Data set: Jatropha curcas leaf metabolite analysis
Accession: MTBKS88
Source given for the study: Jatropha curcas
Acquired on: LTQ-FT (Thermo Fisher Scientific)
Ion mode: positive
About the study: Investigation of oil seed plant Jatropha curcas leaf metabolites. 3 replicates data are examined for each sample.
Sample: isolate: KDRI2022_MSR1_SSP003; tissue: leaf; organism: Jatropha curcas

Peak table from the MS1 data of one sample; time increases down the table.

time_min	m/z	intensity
34.64	377.047	2.8e3
34.64	611.216	2.8e3
34.67	304.641	1.1e4
34.67	818.939	2.9e3
34.67	313.992	2.8e3
34.67	608.775	2.7e3
34.70	540.947	1.4e4
34.70	249.206	9.9e3
34.70	812.993	8.4e3
34.70	309.004	7.2e3
34.70	305.136	6.3e3
34.70	614.206	3.8e3
34.70	405.214	3.0e3
34.73	1208.512	1.5e4
34.73	203.097	3.1e3
34.76	1014.470	1.2e4
34.76	635.297	3.0e3
34.79	628.318	2.2e4
34.79	593.281	1.4e4
34.79	575.270	1.3e4
34.79	1176.487	6.3e3
34.79	646.329	5.2e3
34.82	325.123	1.0e4
34.82	651.284	9.8e3
34.82	760.397	8.5e3
34.82	818.914	4.7e3
34.82	539.634	4.0e3
34.82	628.292	3.9e3
34.82	308.997	2.9e3
34.85	633.264	6.2e3
34.85	885.379	4.9e3
34.89	633.247	5.1e3
34.89	743.370	3.2e3
34.92	236.184	1.7e4
34.92	765.353	7.6e3
34.92	311.001	6.5e3
34.92	266.233	5.4e3
34.92	382.029	4.9e3
34.98	818.968	3.2e3
35.01	305.135	6.1e3
